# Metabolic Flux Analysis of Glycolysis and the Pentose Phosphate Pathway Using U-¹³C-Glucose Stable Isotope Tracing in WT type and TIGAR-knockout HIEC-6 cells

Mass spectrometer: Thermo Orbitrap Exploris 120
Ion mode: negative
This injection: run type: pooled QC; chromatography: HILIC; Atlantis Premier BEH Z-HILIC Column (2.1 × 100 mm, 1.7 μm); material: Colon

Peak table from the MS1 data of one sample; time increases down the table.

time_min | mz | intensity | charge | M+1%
3.49 | 156.0189 | 5.8e4 | - | -
3.49 | 94.0159 | 5.6e4 | - | -
3.49 | 150.0184 | 4.9e4 | - | -
3.49 | 147.0424 | 3.8e4 | - | -
3.49 | 121.0327 | 3.4e4 | - | -
3.50 | 105.0194 | 1.6e5 | - | -
3.50 | 122.0348 | 1.2e5 | - | -
3.50 | 132.0490 | 1.1e5 | - | -
3.50 | 120.8968 | 8.8e4 | - | -
3.50 | 138.8602 | 8.3e4 | - | -
3.50 | 151.0260 | 5.5e4 | - | -
3.50 | 147.0310 | 5.5e4 | - | -
3.51 | 145.0619 | 9.3e4 | - | -
3.51 | 136.0152 | 6.8e4 | - | -
3.51 | 145.1233 | 5.0e4 | - | -
3.51 | 108.0294 | 4.0e4 | - | -
3.51 | 100.0404 | 1.4e5 | - | -
3.51 | 92.0254 | 1.4e5 | - | -
3.51 | 119.0350 | 8.6e4 | - | -
3.51 | 157.0393 | 7.7e4 | - | -
3.51 | 110.0248 | 5.7e4 | - | -
3.52 | 134.8837 | 1.8e5 | - | -
3.52 | 133.0519 | 9.5e4 | - | -
3.52 | 87.0451 | 9.1e4 | - | -
3.52 | 88.0040 | 9.1e4 | - | -
3.53 | 134.9101 | 1.2e5 | - | -
3.53 | 104.0354 | 1.1e5 | - | -
3.53 | 145.0393 | 9.9e4 | - | -
3.53 | 121.0393 | 6.7e4 | - | -
3.53 | 150.0425 | 5.3e4 | - | -
3.53 | 83.9308 | 2.9e4 | - | -
3.53 | 111.0200 | 1.8e5 | - | -
3.53 | 106.0284 | 1.4e5 | - | -
3.53 | 72.0455 | 1.1e5 | - | -
3.53 | 137.8987 | 9.5e4 | - | -
3.53 | 150.8894 | 8.8e4 | - | -
3.53 | 134.0236 | 7.2e4 | - | -
3.53 | 152.8870 | 3.3e4 | - | -
3.54 | 92.0344 | 1.8e5 | - | -
3.54 | 107.0126 | 1.1e5 | - | -
3.54 | 83.0124 | 4.8e4 | - | -
3.54 | 112.9549 | 3.7e4 | - | -
3.55 | 118.8998 | 2.4e5 | - | -
3.55 | 100.9460 | 9.2e4 | - | -
3.55 | 157.9081 | 6.8e4 | - | -
3.55 | 123.0314 | 6.4e4 | - | -
3.55 | 94.0295 | 2.1e4 | - | -
3.55 | 92.0128 | 2.1e5 | - | -
3.55 | 134.0110 | 2.1e5 | - | -
3.55 | 155.9111 | 1.5e5 | - | -
3.55 | 118.0510 | 1.0e5 | - | -
3.55 | 146.9876 | 8.9e4 | - | -
3.55 | 144.0667 | 8.8e4 | - | -
3.55 | 148.0503 | 8.4e4 | - | -
3.55 | 158.0821 | 7.5e4 | - | -
3.55 | 94.0047 | 5.2e4 | - | -
3.55 | 143.9839 | 4.1e4 | - | -
3.55 | 76.0066 | 3.5e4 | - | -
3.55 | 74.0329 | 3.5e4 | - | -
3.55 | 110.0360 | 3.4e4 | - | -
3.55 | 127.0513 | 3.4e4 | - | -
3.56 | 112.8959 | 2.2e5 | - | -
3.56 | 79.0175 | 2.0e5 | - | -
3.56 | 108.0315 | 1.9e5 | - | -
3.56 | 147.0184 | 1.7e5 | - | -
3.56 | 82.0285 | 1.3e5 | - | -
3.56 | 90.0097 | 1.3e5 | - | -
3.56 | 156.8658 | 6.9e4 | - | -
3.56 | 151.8739 | 4.5e4 | - | -
3.56 | 158.0343 | 3.9e4 | - | -
3.57 | 107.0237 | 1.5e5 | - | -
3.57 | 127.0151 | 1.0e5 | - | -
3.57 | 157.8626 | 8.7e4 | - | -
3.57 | 137.9178 | 6.1e4 | - | -
3.57 | 139.8970 | 5.7e4 | - | -
3.57 | 82.0172 | 4.8e4 | - | -
3.57 | 139.9155 | 4.7e4 | - | -
3.57 | 100.9336 | 4.2e4 | - | -
3.57 | 71.0138 | 2.5e5 | - | -
3.57 | 88.0404 | 2.5e5 | - | -
3.57 | 114.9340 | 2.4e5 | - | -
3.57 | 156.9446 | 2.1e5 | - | -
3.57 | 118.9268 | 1.1e5 | - | -
3.57 | 158.9100 | 1.1e5 | - | -
3.57 | 112.0516 | 1.0e5 | - | -
3.57 | 148.0438 | 8.1e4 | - | -
3.57 | 141.9238 | 6.8e4 | - | -
3.57 | 95.0138 | 3.9e4 | - | -
3.58 | 114.9206 | 1.7e5 | - | -
3.58 | 131.0239 | 7.2e4 | - | -
3.58 | 94.0177 | 5.3e4 | - | -
3.58 | 107.0363 | 3.9e4 | - | -
3.58 | 106.0173 | 2.6e4 | - | -
3.58 | 97.0393 | 2.4e4 | - | -
3.59 | 134.0471 | 2.1e5 | - | -
3.59 | 83.0250 | 1.4e5 | - | -
3.59 | 72.9931 | 9.9e4 | - | -
3.59 | 97.0295 | 7.6e4 | - | -
3.59 | 102.0560 | 5.4e4 | - | -
3.59 | 72.0172 | 5.1e4 | - | -
3.59 | 91.0288 | 2.9e4 | - | -
3.59 | 125.0105 | 2.2e4 | - | -
3.59 | 91.0504 | 1.9e4 | - | -
3.59 | 99.0087 | 1.4e5 | - | -
3.59 | 119.0170 | 1.2e5 | - | -
3.60 | 112.0152 | 1.6e5 | - | -
3.60 | 134.9434 | 1.2e5 | - | -
3.60 | 97.0294 | 6.6e4 | - | -
3.62 | 112.0516 | 1.1e5 | - | -
3.62 | 101.0608 | 8.1e4 | - | -
3.63 | 111.0203 | 1.2e5 | - | -
3.63 | 112.9993 | 1.1e5 | - | -
3.64 | 135.0429 | 2.3e5 | - | -
3.64 | 114.0560 | 2.0e5 | - | -
3.64 | 116.0353 | 1.4e5 | - | -
3.64 | 112.0516 | 1.1e5 | - | -
3.64 | 131.0349 | 1.0e5 | - | -
3.64 | 89.0205 | 2.1e4 | - | -
3.64 | 93.0345 | 3.2e4 | - | -
3.65 | 99.0087 | 2.3e5 | - | -
3.65 | 97.0295 | 1.4e5 | - | -
3.66 | 83.0138 | 2.6e5 | 1 | 5
3.66 | 131.0349 | 1.4e5 | 1 | 7
3.66 | 125.0244 | 1.3e5 | 1 | 10
3.66 | 89.0428 | 1.2e5 | - | -
3.66 | 72.9931 | 1.1e5 | - | -
3.66 | 90.0277 | 9.7e4 | - | -
3.66 | 129.0193 | 8.5e4 | 1 | 7
3.66 | 137.0244 | 6.5e4 | - | -
3.66 | 115.0400 | 5.8e4 | - | -
3.66 | 111.0088 | 3.4e4 | - | -
3.66 | 84.0217 | 3.1e4 | - | -
3.66 | 127.0401 | 2.5e4 | - | -
3.66 | 76.0395 | 2.1e4 | - | -
3.66 | 100.0305 | 2.0e4 | - | -
3.67 | 134.0472 | 1.7e5 | - | -
3.67 | 98.9490 | 1.4e5 | - | -
3.67 | 118.0412 | 1.0e5 | - | -
3.67 | 119.0348 | 7.9e4 | - | -
3.67 | 105.0378 | 4.4e4 | - | -
3.67 | 90.0188 | 2.2e4 | - | -
3.67 | 111.0203 | 1.4e5 | - | -
3.67 | 118.0510 | 1.1e5 | 1 | 7
3.67 | 83.0250 | 9.8e4 | - | -
3.67 | 72.0172 | 7.7e4 | 1 | 8
3.67 | 105.0193 | 5.4e4 | - | -
3.67 | 99.0451 | 4.4e4 | - | -
3.67 | 81.0345 | 3.4e4 | - | -
3.68 | 98.9490 | 1.4e5 | - | -
3.68 | 108.0315 | 6.4e4 | - | -
3.68 | 122.0346 | 3.6e4 | - | -
3.69 | 75.0088 | 1.9e5 | - | -
3.70 | 156.9123 | 1.4e5 | - | -
3.70 | 132.9464 | 1.2e5 | - | -
3.70 | 92.0344 | 1.0e5 | - | -
3.70 | 131.0349 | 1.2e5 | - | -
3.71 | 112.0152 | 1.1e5 | - | -
3.72 | 101.0608 | 8.5e4 | - | -
3.72 | 121.0156 | 1.8e5 | - | -
3.72 | 114.0278 | 9.1e4 | - | -
3.72 | 72.9931 | 8.3e4 | - | -
3.72 | 108.0315 | 6.3e4 | - | -
3.72 | 156.9841 | 3.0e4 | - | -
3.73 | 114.0561 | 1.7e5 | - | -
3.73 | 75.0087 | 1.5e5 | - | -
3.73 | 112.9993 | 7.8e4 | - | -
3.73 | 103.0176 | 2.6e4 | - | -
3.75 | 87.0089 | 1.3e5 | - | -
3.75 | 86.0247 | 6.4e4 | - | -
3.75 | 120.0164 | 2.1e4 | - | -
3.75 | 74.0248 | 2.0e5 | - | -
3.75 | 118.0510 | 1.9e5 | - | -
3.75 | 70.9835 | 1.6e5 | - | -
3.75 | 116.0353 | 7.6e4 | - | -
3.75 | 76.9700 | 3.7e4 | - | -
3.76 | 134.0472 | 2.4e5 | - | -
3.76 | 83.0250 | 1.8e5 | 1 | 4
3.76 | 112.0516 | 1.4e5 | - | -
3.77 | 86.0069 | 1.3e5 | - | -
3.77 | 98.0247 | 1.2e5 | - | -
3.77 | 148.0074 | 1.1e5 | 1 | 7
3.77 | 105.0193 | 2.7e4 | - | -
3.78 | 74.0247 | 1.7e5 | - | -
3.78 | 86.0247 | 7.8e4 | - | -
3.78 | 122.0345 | 3.1e4 | - | -
3.78 | 136.8630 | 2.9e4 | - | -
3.78 | 100.9461 | 1.8e5 | - | -
3.78 | 70.9835 | 1.8e5 | 1 | 3
3.78 | 132.8678 | 9.1e4 | - | -
3.78 | 134.8653 | 7.1e4 | - | -
3.78 | 118.9925 | 5.8e4 | - | -
3.78 | 100.9336 | 4.7e4 | - | -
3.78 | 126.9051 | 4.5e4 | - | -
3.78 | 118.9182 | 4.1e4 | - | -
3.79 | 114.9493 | 1.3e5 | - | -
3.79 | 112.0152 | 1.1e5 | - | -
3.79 | 82.9541 | 1.0e5 | - | -
3.79 | 111.0312 | 2.1e4 | - | -
3.80 | 111.0200 | 1.4e5 | - | -
3.80 | 103.0176 | 2.4e4 | - | -
3.81 | 114.9341 | 1.6e5 | - | -
3.81 | 93.0225 | 2.0e4 | - | -
3.81 | 134.0472 | 1.8e5 | - | -
3.81 | 99.9257 | 1.3e5 | - | -
3.81 | 98.0247 | 9.5e4 | - | -
3.81 | 78.9188 | 4.3e4 | - | -
3.81 | 93.0457 | 2.9e4 | - | -
3.82 | 80.9168 | 4.2e4 | - | -
3.82 | 119.0360 | 2.6e4 | - | -
3.83 | 88.0404 | 1.3e5 | - | -
3.84 | 134.0472 | 1.8e5 | - | -
3.84 | 111.0200 | 1.1e5 | - | -
3.84 | 99.0087 | 3.4e4 | - | -
3.84 | 122.0346 | 3.4e4 | - | -
3.85 | 98.0247 | 8.1e4 | - | -
3.85 | 119.9470 | 6.1e4 | - | -
3.85 | 94.9250 | 5.3e4 | - | -
3.86 | 96.0203 | 2.3e5 | - | -
3.86 | 137.8918 | 2.0e5 | - | -
3.86 | 99.9257 | 1.9e5 | - | -
3.86 | 80.0016 | 1.9e5 | - | -
3.86 | 112.0516 | 1.6e5 | - | -
3.86 | 88.0403 | 1.3e5 | - | -
3.86 | 92.9280 | 7.7e4 | - | -
3.86 | 116.0353 | 7.1e4 | - | -
3.86 | 146.9660 | 6.1e4 | - | -
3.86 | 118.9183 | 5.1e4 | - | -
3.86 | 96.9696 | 4.1e4 | - | -
3.86 | 111.0312 | 2.1e4 | - | -
3.87 | 112.9225 | 2.4e5 | - | -
3.87 | 114.9341 | 2.0e5 | - | -
3.87 | 121.0156 | 2.3e5 | - | -
3.87 | 134.8971 | 1.6e5 | - | -
3.87 | 112.0153 | 1.3e5 | - | -
3.87 | 109.0156 | 1.3e5 | - | -
3.87 | 98.0248 | 9.1e4 | - | -
3.87 | 118.9925 | 6.0e4 | - | -
3.87 | 123.9021 | 4.5e4 | - | -
3.87 | 125.9003 | 2.2e4 | - | -
3.88 | 132.0302 | 1.7e5 | 1 | 7
3.88 | 88.0404 | 1.3e5 | - | -
3.88 | 112.9993 | 9.4e4 | - | -
3.88 | 108.0315 | 8.1e4 | - | -
3.88 | 129.0194 | 2.5e4 | - | -
3.89 | 84.9906 | 2.2e5 | - | -
3.89 | 144.8663 | 1.2e5 | - | -
3.89 | 79.0175 | 6.9e4 | - | -
3.89 | 122.0346 | 4.4e4 | - | -
3.89 | 119.0362 | 3.1e4 | - | -
3.89 | 156.9446 | 1.2e5 | - | -
3.89 | 101.0611 | 9.9e4 | - | -
3.90 | 114.9493 | 2.0e5 | - | -
3.90 | 102.0197 | 1.3e5 | - | -
3.90 | 129.0557 | 7.1e4 | 1 | 9
3.90 | 116.0353 | 6.6e4 | - | -
3.91 | 118.0510 | 6.7e4 | - | -
3.91 | 131.0713 | 3.3e4 | - | -
3.92 | 114.9341 | 1.1e5 | - | -
3.92 | 101.0244 | 5.8e4 | - | -
3.92 | 79.9574 | 2.4e4 | - | -
3.92 | 75.0087 | 1.4e5 | - | -
3.92 | 122.9758 | 5.7e4 | - | -
3.92 | 133.0145 | 3.2e4 | - | -
3.93 | 101.0611 | 1.0e5 | - | -
3.93 | 141.9238 | 7.6e4 | - | -
3.94 | 114.9493 | 1.9e5 | - | -
3.94 | 112.0516 | 1.5e5 | - | -
3.94 | 92.0344 | 6.0e4 | - | -
3.94 | 100.9259 | 3.3e4 | - | -
3.94 | 144.9157 | 2.0e4 | - | -
3.94 | 73.0295 | 1.8e5 | - | -
3.94 | 109.0156 | 1.2e5 | - | -
3.94 | 95.0251 | 9.5e4 | - | -
3.94 | 118.0509 | 7.0e4 | - | -
3.95 | 143.9156 | 1.7e5 | - | -
3.95 | 144.8663 | 1.5e5 | - | -
3.95 | 98.0248 | 1.0e5 | - | -
3.95 | 146.8634 | 9.4e4 | - | -
3.95 | 116.0353 | 8.1e4 | - | -
3.95 | 94.9806 | 5.8e4 | - | -
3.96 | 118.8997 | 3.5e4 | - | -
3.96 | 155.8656 | 3.3e4 | - | -
3.97 | 153.8684 | 4.2e4 | - | -
3.97 | 112.9225 | 2.2e5 | - | -
3.97 | 73.0296 | 1.6e5 | - | -
3.97 | 109.0155 | 1.5e5 | - | -
3.97 | 138.8900 | 1.0e5 | - | -
3.98 | 130.0509 | 1.4e5 | 1 | 6
3.98 | 78.9590 | 3.7e4 | - | -
3.98 | 150.8894 | 2.4e4 | - | -
3.99 | 112.9993 | 9.8e4 | - | -
3.99 | 85.9996 | 3.3e4 | - | -
3.99 | 116.0717 | 2.4e5 | - | -
3.99 | 118.9269 | 1.8e5 | - | -
3.99 | 112.0516 | 1.4e5 | - | -
3.99 | 101.0608 | 1.1e5 | - | -
3.99 | 92.9280 | 1.0e5 | - | -
3.99 | 94.9250 | 6.6e4 | - | -
3.99 | 80.9168 | 6.1e4 | - | -
3.99 | 115.9207 | 4.9e4 | - | -
3.99 | 78.9189 | 4.9e4 | - | -
3.99 | 118.9183 | 4.5e4 | - | -
3.99 | 126.9051 | 4.3e4 | - | -
3.99 | 96.0091 | 2.4e4 | - | -
3.99 | 142.9244 | 2.0e4 | - | -
4.00 | 119.9470 | 2.4e5 | - | -
4.00 | 100.9461 | 1.3e5 | - | -
4.01 | 143.9916 | 5.4e4 | - | -
4.02 | 109.0156 | 2.2e5 | - | -
4.02 | 127.0014 | 2.0e5 | - | -
4.02 | 122.0346 | 7.1e4 | - | -
4.03 | 112.9993 | 1.4e5 | - | -
4.03 | 148.0267 | 2.8e4 | - | -
4.04 | 124.0016 | 1.6e5 | - | -
4.04 | 140.9991 | 1.2e5 | - | -
4.04 | 122.0346 | 7.7e4 | - | -
4.05 | 92.0128 | 1.6e5 | - | -
4.06 | 99.0067 | 1.8e5 | - | -
4.06 | 144.0244 | 4.8e4 | - | -
4.06 | 95.0363 | 4.0e4 | - | -
4.06 | 145.0351 | 2.6e4 | - | -
4.06 | 125.0068 | 4.6e4 | - | -
4.07 | 82.0037 | 6.2e4 | - | -
4.07 | 148.0395 | 2.4e4 | - | -
4.07 | 125.0050 | 2.3e4 | - | -
4.08 | 79.0176 | 1.4e5 | - | -
4.09 | 118.0507 | 1.4e5 | - | -
4.09 | 111.0313 | 4.8e4 | - | -
4.09 | 147.0376 | 2.4e4 | - | -
4.10 | 104.0128 | 2.4e5 | - | -
4.10 | 119.0237 | 2.2e5 | - | -
4.10 | 82.0037 | 7.0e4 | - | -
4.10 | 106.0172 | 2.3e4 | - | -
4.10 | 121.0349 | 1.8e5 | - | -
4.10 | 132.0315 | 2.7e4 | - | -
4.11 | 109.0282 | 2.4e4 | - | -
4.13 | 140.6732 | 3.0e4 | - | -
4.13 | 119.0482 | 2.2e4 | - | -
4.13 | 72.0091 | 2.0e5 | - | -
4.13 | 141.0003 | 8.9e4 | - | -
4.13 | 105.0162 | 2.2e4 | - | -
4.13 | 100.9260 | 2.0e4 | - | -
4.14 | 97.0237 | 2.5e4 | - | -
4.15 | 99.0063 | 2.0e5 | - | -
4.15 | 92.0254 | 8.8e4 | - | -
4.15 | 145.1233 | 4.7e4 | - | -
4.15 | 127.9967 | 4.3e4 | - | -
4.15 | 116.0255 | 2.4e4 | - | -
4.15 | 98.0122 | 2.4e4 | - | -
4.17 | 124.0016 | 1.3e5 | - | -
4.17 | 91.0176 | 2.5e4 | - | -
4.17 | 110.0359 | 2.5e4 | - | -
4.18 | 112.0153 | 2.1e5 | - | -
4.18 | 120.0206 | 1.1e5 | - | -
4.18 | 147.0311 | 4.0e4 | - | -
4.18 | 143.9840 | 2.8e4 | - | -
4.18 | 120.0259 | 2.7e4 | - | -
4.19 | 109.0156 | 2.5e5 | - | -
4.19 | 82.0037 | 6.2e4 | - | -
4.19 | 127.0514 | 5.5e4 | - | -
4.19 | 147.0423 | 3.8e4 | - | -
4.19 | 107.0363 | 2.9e4 | - | -
4.19 | 146.0304 | 2.5e4 | - | -
4.19 | 155.0324 | 3.8e4 | - | -
4.19 | 138.0295 | 3.1e4 | - | -
4.20 | 97.0393 | 3.0e4 | - | -
4.21 | 122.0190 | 2.6e4 | - | -
4.22 | 104.0129 | 2.3e5 | - | -
4.22 | 136.0153 | 4.3e4 | - | -
4.22 | 140.6724 | 2.7e4 | - | -
4.23 | 140.9041 | 8.1e4 | - | -
4.23 | 119.0363 | 7.6e4 | - | -
4.23 | 111.0313 | 4.2e4 | - | -
4.23 | 93.0094 | 4.0e4 | - | -
4.23 | 149.0226 | 2.2e4 | - | -
4.24 | 140.9986 | 1.3e5 | - | -
4.24 | 146.0470 | 3.8e4 | - | -
4.24 | 132.0441 | 2.7e4 | - | -
4.24 | 146.0304 | 2.2e4 | - | -
4.24 | 110.0082 | 3.6e4 | - | -
4.24 | 140.9888 | 2.9e4 | - | -
4.24 | 141.0470 | 2.8e4 | - | -
4.25 | 73.0295 | 1.6e5 | - | -
4.25 | 98.9490 | 1.0e5 | - | -
4.25 | 122.0346 | 8.8e4 | - | -
4.26 | 141.1306 | 8.1e4 | - | -
4.26 | 98.0247 | 3.3e4 | - | -
4.27 | 104.0128 | 2.0e5 | - | -
4.27 | 120.0372 | 2.2e4 | - | -
4.28 | 141.0330 | 6.9e4 | - | -
4.29 | 98.9490 | 1.7e5 | - | -
4.29 | 118.9183 | 3.1e4 | - | -
4.30 | 101.0608 | 1.2e5 | - | -
4.30 | 98.0248 | 3.3e4 | - | -
4.31 | 88.0404 | 2.2e5 | - | -
4.33 | 85.0043 | 1.7e5 | - | -
4.33 | 73.0295 | 1.6e5 | - | -
4.33 | 93.0231 | 2.5e4 | - | -
4.33 | 79.0175 | 9.6e4 | - | -
4.33 | 141.1153 | 2.0e4 | - | -
